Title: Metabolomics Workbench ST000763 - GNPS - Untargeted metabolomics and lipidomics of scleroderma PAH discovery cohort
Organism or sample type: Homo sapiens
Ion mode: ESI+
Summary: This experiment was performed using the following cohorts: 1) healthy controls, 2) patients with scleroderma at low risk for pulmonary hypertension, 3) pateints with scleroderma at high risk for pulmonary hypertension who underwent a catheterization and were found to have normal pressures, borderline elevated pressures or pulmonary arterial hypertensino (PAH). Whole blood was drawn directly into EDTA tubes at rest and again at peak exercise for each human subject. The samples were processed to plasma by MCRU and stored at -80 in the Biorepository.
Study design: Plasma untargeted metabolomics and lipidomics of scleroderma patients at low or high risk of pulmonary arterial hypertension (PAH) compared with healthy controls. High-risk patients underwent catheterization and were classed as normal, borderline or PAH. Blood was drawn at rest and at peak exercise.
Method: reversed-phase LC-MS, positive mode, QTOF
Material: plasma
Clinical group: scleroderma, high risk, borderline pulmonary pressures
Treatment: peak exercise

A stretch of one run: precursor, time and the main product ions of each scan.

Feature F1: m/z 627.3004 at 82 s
	(627.2967,100%)
	(542.3195,73%)
	(483.2501,40%)
	(596.3179,6%)
	(462.2051,4%)
	(104.1085,3%)

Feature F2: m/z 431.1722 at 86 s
	(431.1723,100%)
	(375.1100,13%)
	(223.0518,11%)
	(319.0558,6%)
	(251.1881,6%)
	(279.1160,4%)
	(371.2631,4%)
	(243.0135,3%)
	(271.2045,3%)
	(147.1182,2%)

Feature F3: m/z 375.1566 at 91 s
	(375.1576,100%)
	(157.1002,62%)
	(173.0562,51%)
	(225.0877,38%)
	(142.0770,35%)
	(141.0710,4%)
	(133.0683,4%)
	(129.0740,4%)
	(338.8842,4%)
	(256.9753,3%)

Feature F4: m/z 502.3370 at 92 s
	(502.3331,100%)
	(100.1132,14%)
	(485.3445,14%)
	(88.1138,10%)
	(359.2090,6%)
	(485.2904,5%)
	(291.2358,3%)
	(361.2715,2%)
	(83.0880,2%)
	(443.2618,1%)

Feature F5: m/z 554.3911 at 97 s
	(496.3390,100%)
	(554.3922,14%)
	(184.0731,13%)
	(478.3291,8%)

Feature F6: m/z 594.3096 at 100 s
	(594.3089,100%)
	(184.0730,17%)
	(534.2806,10%)
	(478.2577,6%)
	(535.2854,3%)
	(475.2194,3%)
	(431.1858,3%)
	(104.1088,3%)
	(415.2095,2%)
	(559.4572,2%)

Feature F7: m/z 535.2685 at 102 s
	(535.2682,100%)
	(59.0630,17%)
	(475.2940,6%)
	(475.1821,4%)
	(518.3857,3%)
	(414.9541,3%)
	(363.1762,2%)
	(256.9644,2%)
	(435.1692,2%)
	(475.0772,1%)

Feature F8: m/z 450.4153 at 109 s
	(450.4155,100%)
	(88.1136,64%)
	(433.1464,12%)
	(367.1596,7%)
	(239.1412,5%)
	(349.1838,4%)
	(59.0648,4%)
	(433.1796,3%)
	(319.1982,3%)

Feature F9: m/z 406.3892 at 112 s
	(88.1132,100%)
	(406.3886,88%)
	(365.1904,31%)
	(305.2164,15%)
	(319.1933,15%)
	(323.1570,9%)
	(389.3003,7%)
	(323.2070,7%)
	(389.3303,7%)
	(346.0225,6%)

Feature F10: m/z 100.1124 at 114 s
	(100.1144,100%)
	(55.0582,89%)
	(83.0877,65%)
	(58.0701,9%)
	(53.0405,5%)

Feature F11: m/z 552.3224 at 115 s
	(552.3257,100%)
	(88.1140,37%)
	(437.1705,22%)
	(492.1672,21%)
	(436.1638,12%)
	(535.4036,9%)
	(435.1951,6%)
	(535.2909,5%)
	(104.1064,5%)
	(134.0678,3%)

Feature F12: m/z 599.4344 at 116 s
	(319.1949,100%)
	(599.4376,65%)
	(526.3034,10%)
	(512.3779,9%)
	(511.3465,8%)
	(512.3560,8%)
	(470.2245,7%)
	(510.3409,7%)
	(59.0612,7%)
	(531.2700,6%)

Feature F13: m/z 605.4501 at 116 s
	(325.2119,100%)
	(59.0627,37%)
	(88.1118,33%)
	(473.2638,17%)
	(435.1753,16%)
	(325.2354,13%)
	(502.1659,13%)
	(74.1001,7%)
	(275.1188,6%)
	(89.1125,5%)

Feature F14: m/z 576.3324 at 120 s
	(576.3311,100%)
	(531.2723,41%)
	(119.0854,14%)
	(411.1819,7%)
	(397.2068,6%)
	(263.1317,5%)
	(559.4000,5%)
	(102.1265,2%)
	(307.1157,2%)
	(133.0628,2%)

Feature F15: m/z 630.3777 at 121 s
	(630.3759,100%)
	(531.2722,21%)
	(532.3399,9%)
	(527.2162,7%)
	(119.0829,7%)
	(263.1252,6%)
	(473.2625,6%)
	(397.1935,5%)
	(568.1733,4%)
	(100.1146,3%)

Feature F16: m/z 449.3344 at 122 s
	(59.0632,100%)
	(389.2014,54%)
	(413.3441,27%)
	(389.3423,26%)
	(431.3499,21%)
	(403.3637,17%)
	(366.2264,16%)
	(88.1126,16%)
	(366.1886,14%)
	(362.2125,10%)

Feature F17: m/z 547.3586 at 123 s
	(547.3602,100%)
	(59.0629,15%)
	(487.3111,4%)
	(443.3159,3%)
	(529.4267,2%)
	(119.0845,1%)
	(442.9550,1%)
	(530.3660,1%)
	(488.2557,1%)
	(464.2259,1%)

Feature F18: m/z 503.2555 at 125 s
	(503.2603,100%)
	(313.1195,70%)
	(447.1870,66%)
	(447.2101,37%)
	(257.0592,18%)
	(227.0477,13%)
	(119.0878,8%)
	(171.1162,8%)
	(383.2461,6%)
	(369.1674,6%)

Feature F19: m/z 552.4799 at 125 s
	(455.1368,100%)
	(511.1999,96%)
	(552.4849,11%)
	(535.2867,10%)

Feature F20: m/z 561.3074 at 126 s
	(281.1677,100%)
	(355.1128,67%)
	(59.0625,55%)
	(501.3400,53%)
	(451.1636,51%)
	(73.0795,41%)
	(441.1187,25%)

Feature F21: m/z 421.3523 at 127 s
	(239.1536,100%)
	(421.3466,68%)
	(403.3050,18%)
	(133.0863,16%)
	(256.9958,15%)
	(89.0620,13%)
	(404.2381,13%)
	(158.0135,7%)
	(151.1005,6%)
	(130.0225,6%)

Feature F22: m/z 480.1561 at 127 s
	(281.0527,100%)
	(223.0622,65%)
	(297.0792,57%)
	(463.1329,57%)
	(207.0322,56%)
	(371.1021,45%)
	(355.0692,38%)
	(480.1498,18%)
	(149.0417,14%)
	(167.0515,11%)

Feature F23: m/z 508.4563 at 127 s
	(491.2190,100%)
	(508.4542,53%)
	(379.0960,49%)
	(435.1588,41%)
	(378.0941,28%)
	(88.1139,21%)
	(323.0333,16%)
	(434.1595,12%)
	(322.0339,11%)
	(377.0876,6%)

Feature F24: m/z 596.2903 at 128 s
	(596.2869,100%)
	(88.1133,32%)
	(578.4768,6%)
	(499.0761,3%)
	(536.3054,2%)
	(561.4717,2%)
	(552.1863,2%)
	(498.0825,2%)
	(462.1179,2%)
	(579.1468,1%)

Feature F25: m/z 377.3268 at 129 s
	(256.9651,100%)
	(195.1228,87%)
	(377.3235,70%)
	(321.0339,49%)
	(147.0189,23%)
	(295.2001,23%)
	(133.0860,16%)
	(89.0591,14%)
	(317.0164,13%)
	(151.0932,12%)

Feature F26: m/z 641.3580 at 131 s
	(641.3555,100%)
	(111.0917,51%)
	(553.2467,3%)
	(596.4016,3%)
	(581.4366,3%)
	(581.3550,2%)
	(581.1678,2%)
	(301.2147,2%)

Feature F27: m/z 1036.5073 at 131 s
	(531.2751,100%)
	(1036.5043,49%)
	(548.2941,35%)
	(397.2025,9%)
	(411.1785,7%)

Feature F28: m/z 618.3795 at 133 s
	(618.3773,100%)
	(88.1136,20%)
	(558.4406,6%)
	(531.2739,1%)

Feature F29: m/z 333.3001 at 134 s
	(151.0979,100%)
	(133.0796,37%)
	(250.1266,34%)
	(291.1707,20%)
	(89.0628,16%)
	(185.1151,16%)
	(98.9834,14%)
	(150.0577,11%)
	(149.0566,11%)
	(142.0888,10%)

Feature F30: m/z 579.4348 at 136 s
	(579.4310,100%)
	(301.2159,38%)
	(534.2959,8%)
	(237.1640,4%)
	(534.2852,4%)
	(459.1468,4%)
	(415.1729,3%)
	(120.0884,3%)
	(561.4855,3%)
	(535.2588,3%)

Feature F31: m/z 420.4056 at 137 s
	(88.1135,100%)
	(420.4041,87%)
	(171.1381,27%)
	(403.2284,18%)
	(325.0430,13%)
	(185.0814,12%)
	(313.0043,12%)
	(337.2082,12%)
	(361.2197,9%)
	(149.0220,8%)

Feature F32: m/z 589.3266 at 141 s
	(589.3284,100%)
	(59.0635,13%)
	(547.3601,1%)
	(546.3527,1%)
	(531.2750,1%)
	(587.4628,1%)
	(487.2842,1%)

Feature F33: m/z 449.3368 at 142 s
	(449.3396,100%)
	(59.0628,50%)
	(366.2073,6%)
	(413.3466,5%)
	(389.2159,3%)

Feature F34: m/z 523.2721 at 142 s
	(523.2714,100%)
	(403.2117,30%)
	(59.0638,12%)
	(463.2188,6%)
	(385.3080,5%)
	(89.0542,2%)

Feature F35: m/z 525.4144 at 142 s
	(184.0732,100%)
	(507.3639,67%)
	(185.0760,29%)
	(104.1077,23%)
	(124.9990,8%)
	(105.1109,7%)
	(342.3079,6%)

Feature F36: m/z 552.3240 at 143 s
	(552.3243,100%)
	(88.1132,23%)
	(449.2625,7%)
	(535.3027,4%)
	(235.1455,3%)
	(455.1359,2%)
	(120.0911,1%)
	(237.1632,1%)
	(510.3654,1%)
	(184.0737,1%)

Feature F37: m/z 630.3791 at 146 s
	(630.3753,100%)
	(531.2768,12%)
	(119.0844,5%)
	(100.1135,4%)
	(504.9602,4%)
	(133.0631,4%)
	(571.3024,4%)
	(397.2012,4%)
	(177.0898,4%)
	(447.3056,3%)

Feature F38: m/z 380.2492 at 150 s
	(321.2102,100%)
	(363.3112,29%)
	(279.0932,20%)
	(102.1293,19%)
	(339.1839,14%)
	(293.1936,11%)
	(88.1142,11%)
	(133.0881,11%)
	(297.1607,10%)
	(185.0197,9%)

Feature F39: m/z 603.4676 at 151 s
	(321.2107,100%)
	(603.4759,85%)
	(395.1791,24%)
	(542.2163,18%)
	(101.1048,11%)
	(434.1447,6%)
	(437.1838,5%)
	(327.2132,4%)
	(100.1126,4%)

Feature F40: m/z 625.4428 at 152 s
	(59.0634,100%)
	(563.3513,43%)
	(60.0821,26%)
	(503.1635,22%)
	(521.1534,17%)
	(565.3161,14%)
	(521.1667,14%)
	(480.1971,13%)
	(104.1054,6%)
	(60.0636,5%)

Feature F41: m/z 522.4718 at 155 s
	(522.4713,100%)
	(88.1133,16%)
	(435.2605,8%)
	(184.0676,5%)
	(402.2134,2%)

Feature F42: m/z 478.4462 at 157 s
	(88.1134,100%)
	(478.4421,86%)
	(401.2363,6%)

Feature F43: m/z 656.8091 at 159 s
	(639.3099,100%)
	(637.3062,83%)
	(583.2467,36%)
	(656.8089,31%)
	(581.2426,26%)
	(640.3130,18%)
	(654.3305,15%)
	(527.1880,9%)
	(582.2473,8%)
	(638.3029,8%)

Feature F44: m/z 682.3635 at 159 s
	(682.3634,100%)
	(637.3065,19%)
	(581.2405,11%)
	(525.1796,2%)

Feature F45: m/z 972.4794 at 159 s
	(637.3039,100%)
	(972.4867,30%)
	(654.3307,27%)
	(581.2385,11%)
	(638.3168,5%)

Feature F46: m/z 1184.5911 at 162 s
	(531.2740,100%)
	(1184.6023,45%)
	(637.3087,16%)
	(548.3094,15%)
	(654.3321,9%)
	(397.2015,6%)

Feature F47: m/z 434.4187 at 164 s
	(88.1133,100%)
	(434.4222,75%)
	(399.3332,7%)
	(351.2077,4%)
	(417.2928,4%)

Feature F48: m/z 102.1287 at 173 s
	(102.1292,100%)
	(60.0477,39%)
	(60.0840,31%)
	(58.0676,2%)

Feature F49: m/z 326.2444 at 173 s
	(88.1143,100%)
	(326.2457,58%)
	(309.2130,18%)
	(89.1189,13%)
	(84.0766,12%)
	(181.0145,11%)
	(239.1586,10%)
	(227.1434,9%)
	(309.2353,8%)
	(309.2842,8%)

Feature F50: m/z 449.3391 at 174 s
	(449.3368,100%)
	(59.0633,60%)
	(366.2118,6%)
	(88.1098,2%)

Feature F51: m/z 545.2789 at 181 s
	(435.1689,100%)
	(545.2793,58%)
	(229.0015,34%)
	(183.0426,16%)
	(379.1080,13%)

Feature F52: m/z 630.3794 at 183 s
	(630.3781,100%)
	(531.2698,41%)
	(100.1128,10%)
	(119.0839,6%)
	(263.1278,4%)
	(397.2112,3%)
	(307.1116,3%)
	(411.1836,2%)
	(133.0636,2%)

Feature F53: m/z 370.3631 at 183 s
	(88.1129,100%)
	(370.3648,57%)
	(325.3402,9%)
	(353.3437,8%)
	(311.1439,6%)
	(325.2903,6%)
	(224.1424,5%)
	(329.2448,5%)
	(335.2964,4%)

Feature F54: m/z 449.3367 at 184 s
	(449.3402,100%)
	(59.0631,43%)
	(414.3428,3%)
	(431.3487,3%)
	(366.2212,3%)
	(348.1910,2%)
	(407.2769,2%)
	(344.9466,2%)
	(389.0261,2%)
	(362.2265,2%)

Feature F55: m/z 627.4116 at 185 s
	(627.4147,100%)
	(219.1747,70%)
	(610.4002,8%)
	(88.1144,7%)
	(413.2701,7%)

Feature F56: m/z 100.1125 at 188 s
	(55.0578,100%)
	(100.1142,98%)
	(83.0878,84%)
	(58.0670,8%)

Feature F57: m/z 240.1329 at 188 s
	(240.1351,100%)
	(127.0869,50%)
	(85.0416,25%)
	(198.1238,7%)
	(198.0842,7%)
	(223.1171,5%)
	(182.1064,4%)
	(128.0553,4%)
	(177.0481,4%)
	(138.0272,4%)

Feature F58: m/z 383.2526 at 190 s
	(323.2264,100%)
	(383.2549,54%)

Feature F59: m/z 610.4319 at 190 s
	(610.4285,100%)
	(593.3569,71%)
	(417.3746,46%)
	(151.0774,19%)
	(557.3798,15%)
	(419.2319,13%)
	(434.3680,13%)
	(363.1726,13%)
	(355.0659,9%)
	(593.4802,7%)

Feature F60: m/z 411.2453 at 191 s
	(351.3078,100%)
	(329.2403,20%)
	(411.2456,18%)

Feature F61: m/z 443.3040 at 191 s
	(323.2246,100%)
	(383.2475,21%)
	(309.2089,14%)
	(383.2808,6%)

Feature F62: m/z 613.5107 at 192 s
	(329.2420,100%)
	(613.5109,28%)
	(578.4664,4%)
	(553.2615,4%)

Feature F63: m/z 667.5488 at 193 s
	(607.4980,100%)
	(323.2251,95%)
	(309.2103,40%)
	(88.1132,21%)
	(383.2496,12%)
	(88.0773,5%)

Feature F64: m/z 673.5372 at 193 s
	(329.2414,100%)
	(673.5326,83%)
	(613.4987,21%)
	(367.2818,17%)
	(389.2593,6%)

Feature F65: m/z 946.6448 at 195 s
	(602.3610,100%)
	(822.7550,11%)
	(915.8337,10%)
	(602.3203,7%)
	(946.6361,7%)
	(367.2708,6%)
	(883.5359,6%)

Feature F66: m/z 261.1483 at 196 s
	(98.9754,100%)
	(140.0002,56%)
	(160.0386,52%)
	(201.0585,51%)
	(201.0449,41%)
	(88.1155,41%)
	(158.9978,40%)
	(177.0777,22%)
	(220.0636,21%)
	(178.0607,19%)

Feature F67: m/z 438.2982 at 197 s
	(421.2690,100%)
	(169.0265,69%)
	(438.3000,33%)
	(239.1494,29%)
	(421.3502,22%)
	(112.9998,11%)
	(133.0865,6%)
	(378.0559,5%)
	(393.2881,5%)
	(89.0612,5%)

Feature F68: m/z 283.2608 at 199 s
	(114.9613,100%)
	(196.1425,74%)
	(227.0851,43%)
	(171.0256,38%)
	(88.1105,32%)
	(241.1532,22%)
	(266.1242,20%)
	(223.1111,19%)
	(224.1382,18%)
	(162.9885,18%)

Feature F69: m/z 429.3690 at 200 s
	(429.3708,100%)
	(59.0627,55%)
	(88.1103,7%)
	(102.1263,3%)
	(89.1179,2%)

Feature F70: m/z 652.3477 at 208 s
	(652.3518,100%)
	(88.1117,13%)
	(261.1086,8%)
	(413.2717,4%)
	(635.3075,2%)
	(262.1043,1%)
	(377.0987,1%)
	(227.2051,1%)
	(177.0638,1%)

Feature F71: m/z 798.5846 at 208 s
	(391.2841,100%)
	(149.0234,15%)
	(798.5871,12%)
	(279.1584,8%)
	(167.0338,6%)

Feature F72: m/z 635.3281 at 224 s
	(635.3255,100%)
	(579.2630,20%)
	(523.2014,15%)
	(467.1380,7%)
	(219.1753,4%)
	(361.0970,3%)
	(163.1120,2%)
	(413.2699,1%)
	(271.2050,1%)
	(279.1141,1%)

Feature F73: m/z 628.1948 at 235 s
	(371.1011,100%)
	(355.0692,85%)
	(628.1921,80%)
	(445.1196,28%)
	(223.0634,23%)
	(266.9987,18%)
	(281.0511,17%)
	(341.0182,17%)
	(429.0883,14%)
	(593.1575,7%)

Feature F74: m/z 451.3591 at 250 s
	(451.3544,100%)
	(59.0631,22%)
	(102.1289,10%)
	(60.0835,9%)
	(392.2903,7%)
	(60.0669,4%)
	(149.0223,4%)
	(350.3396,3%)
	(391.2868,2%)
	(364.2273,2%)

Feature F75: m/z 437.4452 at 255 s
	(392.2892,100%)
	(88.1135,95%)
	(437.4459,76%)
	(149.0236,66%)
	(150.0258,25%)
	(350.3441,15%)
	(280.1617,10%)
	(167.0325,10%)
	(391.2854,8%)
	(279.1546,6%)

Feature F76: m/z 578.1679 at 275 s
	(578.1664,100%)
	(481.0794,82%)
	(522.1058,80%)
	(465.0470,27%)
	(561.4902,11%)
	(543.4792,6%)
	(537.1455,4%)
	(317.0488,4%)
	(301.0221,3%)

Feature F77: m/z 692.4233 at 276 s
	(692.4180,100%)
	(605.3240,16%)
	(88.1142,9%)
	(630.7442,5%)
	(586.8683,5%)
	(572.2040,4%)
	(636.1561,4%)
	(302.1572,3%)
	(413.2686,3%)
	(605.2896,2%)

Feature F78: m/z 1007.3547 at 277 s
	(1007.3594,100%)
	(895.2336,27%)
	(951.2937,22%)
	(479.0833,2%)

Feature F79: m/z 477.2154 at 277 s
	(417.1597,100%)
	(335.1772,50%)
	(361.0966,33%)
	(279.1147,25%)
	(271.2051,18%)
	(305.0333,15%)
	(223.0514,12%)
	(215.1434,8%)
	(477.2196,7%)

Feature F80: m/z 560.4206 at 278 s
	(560.4224,100%)
	(88.1134,19%)
	(170.1295,5%)
	(149.0188,1%)
	(317.9775,1%)

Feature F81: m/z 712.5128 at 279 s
	(694.3618,100%)
	(621.3081,86%)
	(88.1137,37%)
	(644.2991,28%)
	(643.2936,25%)
	(89.1168,15%)
	(509.1860,12%)
	(623.3100,8%)
	(643.2582,7%)
	(565.2540,6%)

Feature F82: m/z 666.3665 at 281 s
	(666.3669,100%)
	(621.3093,90%)
	(509.1841,11%)
	(565.2462,8%)

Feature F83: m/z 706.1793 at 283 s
	(646.2896,100%)
	(357.0648,95%)
	(374.0992,55%)
	(373.1006,51%)
	(431.0910,40%)
	(445.1037,37%)
	(358.0663,36%)
	(433.0896,36%)
	(282.0527,35%)
	(447.1147,35%)

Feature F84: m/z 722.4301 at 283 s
	(722.4277,100%)
	(102.1288,45%)
	(621.3121,27%)
	(509.1860,2%)

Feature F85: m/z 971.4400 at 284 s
	(621.3107,100%)
	(350.3426,79%)
	(351.3468,69%)
	(622.3126,29%)
	(643.2772,27%)
	(683.2200,22%)
	(639.3261,18%)
	(351.2014,15%)
	(638.3453,15%)
	(565.2454,11%)

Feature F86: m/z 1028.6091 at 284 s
	(621.3113,100%)
	(638.3373,41%)
	(1028.6136,16%)
	(565.2470,8%)

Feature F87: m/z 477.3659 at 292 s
	(59.0631,100%)
	(417.1637,68%)
	(335.1766,31%)
	(460.2877,28%)
	(445.3583,18%)
	(394.2131,15%)
	(361.0954,10%)
	(311.1729,10%)
	(223.0421,9%)
	(250.1813,8%)

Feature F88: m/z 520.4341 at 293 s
	(520.4370,100%)
	(102.1280,73%)
	(88.1133,36%)
	(414.2712,26%)
	(503.3071,20%)
	(413.2613,9%)
	(129.1018,7%)
	(462.3104,7%)
	(458.7730,6%)
	(371.0997,6%)

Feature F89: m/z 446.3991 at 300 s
	(428.3892,100%)
	(446.3927,83%)
	(165.0912,22%)
	(429.3733,14%)

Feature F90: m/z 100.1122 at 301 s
	(55.0575,100%)
	(100.1148,93%)
	(83.0869,76%)
	(58.0688,12%)
	(53.0399,6%)

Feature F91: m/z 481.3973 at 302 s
	(481.4015,100%)
	(88.1134,53%)
	(446.3675,41%)
	(89.1184,29%)
	(413.2741,29%)
	(421.2335,10%)
	(149.0260,4%)
	(446.3463,4%)
	(394.2542,3%)

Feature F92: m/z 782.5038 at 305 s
	(782.5015,100%)
	(697.5248,77%)
	(638.4531,22%)
	(514.4595,9%)

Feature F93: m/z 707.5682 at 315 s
	(707.5645,100%)
	(648.4927,23%)
	(524.4992,12%)
	(494.4892,2%)
	(500.4812,2%)
	(518.4896,1%)

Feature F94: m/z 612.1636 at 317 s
	(612.1635,100%)
	(355.0699,90%)
	(281.0508,89%)
	(297.0820,58%)
	(223.0631,26%)
	(595.1383,25%)
	(207.0317,12%)
	(373.0866,9%)
	(267.0020,9%)
	(371.1038,7%)

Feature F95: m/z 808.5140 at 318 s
	(808.5203,100%)
	(723.5394,42%)
	(664.4670,11%)
	(540.4750,6%)
	(663.4775,4%)
	(184.0721,3%)
	(643.4202,3%)

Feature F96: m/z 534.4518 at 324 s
	(534.4517,100%)
	(88.1134,69%)
	(439.1271,12%)
	(397.0401,9%)
	(447.3839,4%)
	(144.1082,3%)
	(493.2118,3%)

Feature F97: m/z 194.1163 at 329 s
	(194.1195,100%)
	(135.0445,43%)
	(107.0512,25%)
	(135.0892,10%)
	(58.0671,8%)
	(79.0576,4%)
	(152.0810,4%)
	(77.0379,2%)

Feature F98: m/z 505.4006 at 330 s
	(505.4080,100%)
	(59.0634,27%)
	(115.0903,5%)
	(115.0846,4%)
	(219.1743,2%)

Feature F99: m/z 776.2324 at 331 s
	(776.2307,100%)
	(371.1011,30%)
	(355.0698,29%)
	(445.1201,18%)
	(429.0890,14%)
	(741.1942,14%)
	(281.0535,13%)
	(503.1080,11%)
	(341.0180,10%)
	(223.0643,4%)

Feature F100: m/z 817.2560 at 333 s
	(730.5380,100%)
	(817.2512,57%)
	(800.5148,49%)
	(219.1756,32%)
	(179.1067,19%)
	(688.3909,15%)
	(184.0746,14%)
	(744.4578,12%)
	(470.2298,8%)
	(632.3429,7%)

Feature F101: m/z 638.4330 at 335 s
	(638.4332,100%)
	(621.3071,28%)
	(88.1130,22%)
	(509.1849,6%)
	(565.2467,4%)
	(453.1211,1%)

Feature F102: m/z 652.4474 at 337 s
	(652.4493,100%)
	(102.1282,26%)
	(635.3629,12%)
	(88.1165,2%)
	(60.0831,1%)

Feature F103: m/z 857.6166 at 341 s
	(756.5511,100%)
	(857.6083,83%)
	(184.0734,9%)

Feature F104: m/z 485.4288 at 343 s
	(485.4292,100%)
	(59.0636,31%)
	(88.1137,2%)
	(467.3477,2%)
	(467.3629,2%)

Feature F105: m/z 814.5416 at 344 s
	(756.5532,100%)
	(184.0735,11%)

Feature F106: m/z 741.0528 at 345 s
	(725.5594,100%)
	(703.5750,62%)
	(184.0730,41%)
	(666.4838,27%)
	(741.0594,21%)
	(542.4929,15%)
	(682.4496,15%)
	(726.5632,13%)
	(719.4676,9%)
	(595.4716,6%)

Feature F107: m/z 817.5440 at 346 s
	(817.5372,100%)
	(759.5633,42%)
	(219.1732,29%)
	(744.4580,9%)
	(179.1061,5%)
	(184.0721,4%)
	(758.5370,4%)
	(758.5751,4%)
	(703.5693,4%)
	(576.2454,3%)

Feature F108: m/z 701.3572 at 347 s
	(184.0737,100%)
	(684.4899,25%)
	(549.4081,7%)
	(185.0811,4%)

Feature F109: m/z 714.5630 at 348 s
	(703.5739,100%)
	(666.4847,31%)
	(573.4901,28%)
	(184.0739,28%)
	(542.4948,19%)
	(704.5771,6%)
	(667.4963,4%)

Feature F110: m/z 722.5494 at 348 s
	(722.5485,100%)
	(520.5098,8%)
	(693.0134,6%)
	(502.4994,6%)
	(280.2648,2%)
	(462.7972,2%)
	(693.5123,2%)
	(184.0736,2%)
	(521.5169,1%)
	(682.4503,1%)

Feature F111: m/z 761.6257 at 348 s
	(703.5764,100%)
	(184.0733,24%)
	(761.6284,21%)

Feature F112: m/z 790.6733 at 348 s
	(703.5756,100%)
	(782.5720,62%)
	(184.0731,26%)
	(607.4743,6%)
	(731.4572,5%)
	(790.6827,5%)

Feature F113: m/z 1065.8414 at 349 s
	(703.5703,100%)
	(725.5560,64%)
	(184.0743,18%)
	(666.4832,17%)
	(804.5312,13%)
	(704.5621,10%)
	(1065.8384,8%)
	(806.5538,7%)
	(725.5883,7%)
	(782.5552,7%)

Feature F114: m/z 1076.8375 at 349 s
	(725.5563,100%)
	(1076.8339,73%)
	(666.4851,13%)
	(726.5607,9%)
	(804.5484,7%)
	(782.5719,5%)

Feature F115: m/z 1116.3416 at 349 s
	(725.5551,100%)
	(1116.3329,77%)
	(804.5540,16%)
	(666.4835,11%)
	(726.5648,8%)

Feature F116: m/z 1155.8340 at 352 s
	(1155.8303,100%)
	(725.5562,56%)
	(804.5505,48%)
	(805.5482,6%)
	(666.4827,6%)
	(783.5714,4%)
	(782.5748,4%)
	(745.4739,4%)
	(621.4878,3%)
	(726.5667,3%)

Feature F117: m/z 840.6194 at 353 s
	(782.5693,100%)
	(840.6221,26%)
	(184.0735,10%)

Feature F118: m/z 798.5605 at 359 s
	(798.5612,100%)
	(391.2829,94%)
	(738.5618,23%)
	(792.5544,16%)
	(149.0236,14%)
	(279.1607,8%)
	(739.4755,8%)
	(740.5507,6%)
	(167.0346,5%)
	(615.4940,5%)
